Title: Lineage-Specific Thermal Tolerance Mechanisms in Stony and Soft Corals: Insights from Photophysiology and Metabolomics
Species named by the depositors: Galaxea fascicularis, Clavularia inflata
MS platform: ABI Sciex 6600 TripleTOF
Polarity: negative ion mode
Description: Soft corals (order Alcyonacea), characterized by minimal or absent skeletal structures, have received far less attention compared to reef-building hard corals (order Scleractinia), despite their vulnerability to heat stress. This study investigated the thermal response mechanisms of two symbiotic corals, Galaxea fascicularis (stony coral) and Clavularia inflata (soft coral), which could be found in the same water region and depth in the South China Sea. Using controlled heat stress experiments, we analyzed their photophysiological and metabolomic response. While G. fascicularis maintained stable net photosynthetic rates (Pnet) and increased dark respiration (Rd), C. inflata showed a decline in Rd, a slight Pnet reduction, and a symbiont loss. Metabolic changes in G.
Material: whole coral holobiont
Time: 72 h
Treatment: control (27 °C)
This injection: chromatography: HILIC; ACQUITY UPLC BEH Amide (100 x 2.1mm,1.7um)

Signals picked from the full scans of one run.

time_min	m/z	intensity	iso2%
1.84	537.307	1.1e6	-
1.84	115.030	1.0e6	-
1.84	147.031	8.2e5	-
1.84	144.020	6.9e5	-
1.85	552.227	1.9e6	-
1.85	133.052	1.1e6	-
1.85	859.613	1.1e6	-
1.85	739.516	1.1e6	-
1.86	613.287	9.8e6	-
1.86	552.282	4.4e6	-
1.86	615.302	2.3e6	-
1.86	369.131	2.1e6	-
1.86	149.097	2.0e6	-
1.86	505.375	2.0e6	-
1.86	545.253	1.8e6	-
1.86	210.078	1.3e6	-
1.86	554.297	1.0e6	-
1.86	565.396	1.0e6	-
1.86	826.597	9.5e5	-
1.86	548.381	9.4e5	-
1.86	171.068	8.9e5	-
1.86	636.396	8.3e5	-
1.86	572.272	7.7e5	-
1.86	336.226	7.7e5	-
1.86	254.096	7.5e5	-
1.87	902.600	3.1e6	24
1.87	569.298	2.3e6	-
1.87	95.050	1.0e6	-
1.88	509.276	5.4e6	-
1.88	273.186	3.3e6	-
1.88	193.087	2.0e6	-
1.88	260.942	1.6e6	-
1.89	253.093	5.8e6	-
1.89	900.636	5.1e6	-
1.89	511.292	1.9e6	-
1.89	382.151	8.9e5	-
1.89	261.008	8.1e5	-
1.89	224.068	7.0e5	-
1.90	95.952	1.1e7	-
1.90	170.997	1.1e7	-
1.90	135.031	7.0e6	-
1.90	914.657	2.7e6	-
1.90	706.475	1.8e6	-
1.90	341.902	1.8e6	-
1.90	845.612	1.7e6	-
1.90	86.001	1.1e6	-
1.90	574.189	9.1e5	-
1.90	257.942	8.3e5	-
1.90	126.020	7.3e5	-
1.91	810.646	3.8e6	-
1.91	818.592	3.0e6	44
1.91	423.289	2.9e6	-
1.91	378.094	2.5e6	-
1.91	450.334	1.4e6	-
1.92	73.029	1.5e7	-
1.92	337.899	1.2e7	-
1.92	796.631	8.0e6	21
1.92	309.207	3.5e6	-
1.92	602.464	3.3e6	-
1.92	381.097	1.5e6	-
1.92	326.883	1.4e6	-
1.92	260.042	1.4e6	-
1.92	80.965	1.1e6	-
1.92	525.271	1.1e6	-
1.92	522.273	1.0e6	-
1.92	218.031	9.9e5	-
1.94	289.913	8.1e6	-
1.94	160.038	7.1e6	-
1.94	85.029	5.9e6	-
1.94	517.305	3.0e6	-
1.94	165.989	2.1e6	-
1.94	692.460	2.0e6	-
1.94	409.272	1.7e6	-
1.94	208.046	1.5e6	-
1.94	753.563	1.3e6	-
1.94	86.958	1.3e6	-
1.94	233.119	1.1e6	-
1.94	245.963	1.0e6	-
1.94	144.032	9.2e5	-
1.94	275.006	8.8e5	-
1.95	131.035	1.2e7	-
1.95	89.024	9.6e6	-
1.95	83.014	7.0e6	-
1.95	125.024	6.4e6	-
1.95	236.990	5.1e6	-
1.95	349.202	5.1e6	-
1.95	588.449	4.5e6	-
1.95	335.223	3.8e6	-
1.95	365.197	3.3e6	-
1.95	115.040	3.2e6	-
1.95	337.239	2.9e6	-
1.95	325.202	2.5e6	-
1.95	234.062	2.2e6	-
1.95	235.057	2.2e6	-
1.95	193.000	1.7e6	-
1.95	248.963	1.7e6	-
1.95	210.041	1.7e6	-
1.95	99.045	1.4e6	-
1.95	289.181	1.4e6	-
1.95	409.296	1.4e6	-
1.95	602.552	1.4e6	-
1.95	181.062	1.4e6	-
1.95	939.609	1.2e6	-
1.95	319.156	1.1e6	-
1.95	523.255	8.5e5	-
1.96	768.600	1.2e7	16
1.96	119.976	7.2e6	-
1.96	95.014	5.9e6	-
1.96	872.610	5.7e6	20
1.96	152.986	4.8e6	-
1.96	307.192	4.7e6	-
1.96	637.429	4.0e6	-
1.96	323.186	3.7e6	-
1.96	207.051	3.4e6	-
1.96	306.082	2.3e6	-
1.96	277.069	2.2e6	-
1.96	214.954	1.9e6	-
1.96	181.042	1.8e6	-
1.96	186.031	1.8e6	-
1.96	594.341	1.5e6	-
1.96	355.115	1.2e6	-
1.96	81.035	1.1e6	-
1.96	889.636	9.7e5	-
1.96	296.906	9.1e5	-
1.96	151.026	8.3e5	-
1.97	610.409	5.0e6	40
1.97	754.584	4.3e6	-
1.97	323.099	3.6e6	-
1.97	1088.365	3.1e6	-
1.97	269.981	2.0e6	-
1.97	432.108	1.9e6	-
1.97	407.281	1.8e6	-
1.97	444.288	1.8e6	-
1.97	212.956	1.8e6	-
1.97	268.086	1.8e6	-
1.97	167.036	1.7e6	-
1.97	497.148	1.6e6	-
1.97	637.472	1.2e6	-
1.97	215.056	1.2e6	-
1.97	784.574	1.0e6	-
1.97	411.323	1.0e6	-
1.97	98.956	9.2e5	-
1.98	136.991	1.4e7	-
1.98	694.221	1.0e7	16
1.98	494.240	8.3e6	-
1.98	243.176	6.1e6	-
1.98	891.292	5.6e6	32
1.98	259.170	4.8e6	-
1.98	79.957	4.0e6	-
1.98	259.061	3.8e6	-
1.98	275.077	3.4e6	-
1.98	265.057	2.4e6	-
1.98	267.983	2.1e6	-
1.98	241.160	2.0e6	-
1.98	858.605	1.9e6	-
1.98	209.118	1.5e6	-
1.98	189.060	1.4e6	-
1.98	830.288	1.2e6	-
1.99	303.160	2.6e6	-
1.99	533.371	2.5e6	-
1.99	633.215	2.3e6	-
1.99	309.058	2.2e6	-
1.99	492.224	1.8e6	-
1.99	284.045	1.7e6	-
1.99	844.580	1.6e6	-
1.99	157.015	1.4e6	-
1.99	381.265	1.4e6	-
1.99	231.087	1.3e6	-
1.99	127.999	1.3e6	-
1.99	97.948	1.2e6	-
1.99	617.221	1.2e6	-
1.99	129.056	1.0e6	-
2.00	664.428	8.3e6	-
2.00	437.375	4.5e6	-
2.00	464.386	4.0e6	-
2.00	740.569	3.3e6	-
2.00	540.283	2.8e6	-
2.00	596.394	2.8e6	-
2.00	766.539	2.3e6	-
2.00	211.098	2.1e6	-
2.00	572.417	1.7e6	-
2.00	623.413	1.6e6	-
2.00	183.048	1.5e6	-
2.00	308.195	1.3e6	-
2.00	647.405	1.2e6	-
2.01	830.564	9.2e6	-
2.01	367.213	3.3e6	-
2.01	519.356	1.7e6	-
2.01	350.205	1.3e6	-
2.01	216.981	1.1e6	-
2.01	764.526	1.1e6	-
2.01	232.041	1.0e6	-
2.02	120.009	2.9e6	-
2.02	306.120	2.7e6	-
2.02	273.073	2.6e6	-
2.02	184.053	2.5e6	-
2.02	762.530	2.2e6	-
2.02	636.397	2.0e6	-
2.02	197.118	1.7e6	-
2.02	300.087	1.4e6	-
2.02	633.387	1.3e6	-
2.02	278.047	1.2e6	-
2.02	200.068	1.1e6	-
2.02	138.971	9.1e5	-
2.02	195.042	8.4e5	-
2.02	232.073	7.6e5	-
2.03	582.378	9.9e6	35
2.03	609.397	7.3e6	-
2.03	589.407	3.4e6	-
2.03	308.089	3.4e6	-
2.03	358.162	3.3e6	-
2.03	392.146	3.2e6	-
2.03	321.171	3.1e6	-
2.03	570.402	3.1e6	-
2.03	431.168	2.8e6	-
2.03	271.228	2.6e6	-
2.03	816.548	2.5e6	-
2.03	483.273	2.2e6	-
2.03	450.370	2.1e6	-
2.03	681.263	1.6e6	-
2.03	223.036	1.2e6	-
2.03	592.362	1.2e6	-
2.03	110.940	1.2e6	-
2.04	135.045	5.1e6	-
2.04	423.359	3.1e6	-
2.04	269.212	2.9e6	-
2.04	544.386	2.9e6	-
2.04	535.305	2.5e6	-
2.04	202.072	2.3e6	-
2.04	694.406	1.6e6	-
2.04	377.247	1.3e6	-
2.04	169.098	1.3e6	-
2.04	150.032	1.2e6	-
2.04	197.013	1.1e6	-
2.04	471.075	1.1e6	-
2.04	522.273	1.1e6	-
2.04	148.040	1.0e6	-
2.04	171.030	1.0e6	-
2.04	147.031	1.0e6	-
2.04	669.444	7.1e5	-
2.06	478.331	1.2e7	-
2.06	619.373	9.1e6	-
2.06	409.344	7.9e6	-
2.06	230.997	6.0e6	-
2.06	315.197	5.3e6	-
2.06	333.207	4.6e6	-
2.06	150.056	4.2e6	-
2.06	165.056	2.1e6	-
2.06	233.118	2.0e6	-
2.06	118.927	1.0e6	-
2.06	107.050	1.0e6	-
2.06	748.517	1.0e6	-
2.06	295.914	9.8e5	-
2.06	123.020	8.8e5	-
2.06	138.023	8.0e5	-
2.06	230.067	7.9e5	-
2.07	200.986	8.9e6	-
2.07	195.103	8.3e6	-
2.07	436.355	5.9e6	-
2.07	132.045	5.4e6	-
2.07	491.326	4.5e6	-
2.07	169.087	3.1e6	-
2.07	635.221	2.3e6	-
2.07	698.521	2.2e6	-
2.07	393.192	2.0e6	-
2.07	271.207	1.9e6	-
2.07	118.965	1.7e6	-
2.07	213.113	1.6e6	-
2.07	189.129	1.4e6	-
2.07	342.167	1.3e6	-
2.07	953.528	1.1e6	-
2.07	625.418	1.1e6	-
2.07	236.984	9.1e5	-
2.08	214.018	5.0e6	-
2.08	347.186	3.3e6	-
2.08	488.334	2.2e6	-
2.08	464.315	1.9e6	-
2.08	88.004	1.4e6	-
2.08	255.088	1.3e6	-
2.08	605.358	1.2e6	-
2.08	161.011	1.0e6	-
2.08	279.233	9.2e5	-
2.08	865.510	9.1e5	-
2.09	518.370	1.3e7	-
2.09	492.310	4.5e6	-
2.09	421.273	4.0e6	-
2.09	231.016	1.9e6	-
2.09	277.217	1.1e6	-
2.09	506.325	1.0e6	-
2.09	767.543	1.0e6	-
2.10	121.030	2.1e6	-
2.10	96.977	1.5e6	-
2.10	1072.565	1.3e6	-
2.10	153.031	1.1e6	-
2.10	112.004	1.0e6	-
2.10	406.126	9.0e5	-
2.10	477.310	8.8e5	-
2.10	954.530	8.3e5	-
2.11	248.582	2.4e6	-
2.11	373.115	1.8e6	-
2.11	162.056	1.6e6	-
2.11	363.180	1.5e6	-
2.11	304.812	9.9e5	-
2.11	822.621	8.7e5	-
2.12	157.062	1.1e7	-
2.12	405.040	9.7e6	-
2.12	245.041	2.4e6	-
2.12	127.051	2.2e6	-
2.12	478.295	2.1e6	-
2.12	154.015	2.1e6	-
2.12	523.256	1.9e6	-
2.12	263.023	1.9e6	-
2.12	253.093	1.8e6	-
2.12	136.943	1.6e6	-
2.12	84.009	1.3e6	-
2.12	812.583	1.3e6	-
2.12	355.191	1.2e6	-
2.12	497.167	1.1e6	-
2.12	232.009	1.0e6	-
2.12	125.036	1.0e6	-
2.12	80.002	9.5e5	-
2.12	610.233	9.1e5	-
2.12	127.999	9.0e5	-
2.13	541.386	2.1e6	-
2.13	308.037	2.0e6	-
2.13	196.062	1.9e6	-
2.13	183.042	1.7e6	-
2.13	367.127	1.5e6	-
2.13	525.271	1.4e6	-
2.13	86.001	1.3e6	-
2.13	244.029	8.4e5	-
2.13	927.512	7.5e5	-
2.13	170.011	7.3e5	-
2.14	129.019	6.0e6	-
2.14	188.398	2.4e6	-
2.14	120.020	2.2e6	-
2.14	241.073	1.6e6	-
2.14	394.024	8.4e5	-
2.16	180.030	1.3e7	-
2.16	226.072	8.6e6	-
2.16	233.013	5.2e6	-
2.16	157.087	2.5e6	-
2.16	620.430	1.6e6	-
2.16	796.592	1.6e6	-
2.16	783.538	1.5e6	-
2.16	515.362	1.4e6	-
2.16	191.046	1.2e6	-
2.16	167.021	1.0e6	-
2.16	240.088	8.2e5	-
2.16	195.025	7.8e5	-
2.17	135.020	6.2e6	-
2.17	814.605	3.3e6	-
2.17	694.530	2.3e6	-
2.17	1017.525	1.1e6	-
2.17	869.604	9.9e5	-
2.17	198.041	9.0e5	-
2.18	151.051	2.9e6	-
2.18	501.346	9.6e5	-
2.18	498.198	8.8e5	-
2.18	263.031	8.7e5	-
2.18	138.031	8.1e5	-
2.18	280.083	7.6e5	-
2.18	578.347	7.2e5	-
2.19	997.556	5.7e6	27
2.19	178.062	5.1e6	-
2.19	653.503	3.7e6	-
2.19	72.993	2.3e6	-
2.19	104.025	1.2e6	-
2.19	543.282	1.2e6	-
2.19	507.322	8.9e5	-
2.20	294.120	1.8e6	-
2.20	260.024	1.7e6	-
2.20	172.007	1.7e6	-
2.20	513.355	1.6e6	-
2.20	281.249	1.0e6	-
2.20	163.051	8.1e5	-
2.21	1069.556	1.2e7	28
2.21	408.040	1.2e7	-
2.21	487.331	1.1e7	-
2.21	309.135	6.8e6	-
2.21	460.320	5.5e6	-
2.21	666.498	2.8e6	-
2.21	208.048	1.5e6	-
2.21	558.365	1.2e6	-
2.21	339.120	1.1e6	-
2.21	260.078	1.0e6	-
2.21	270.039	8.2e5	-
2.21	94.013	7.6e5	-
2.21	194.032	7.6e5	-
2.22	969.526	1.2e6	-
2.22	161.036	8.0e5	-
2.22	210.041	7.3e5	-
2.23	342.034	1.0e6	-
2.23	668.513	1.0e6	-
2.23	311.296	7.4e5	-
2.23	359.100	6.9e5	-
2.24	124.004	1.4e6	-
2.24	758.543	1.2e6	-
2.25	279.066	5.4e6	-
2.25	157.052	1.9e6	-
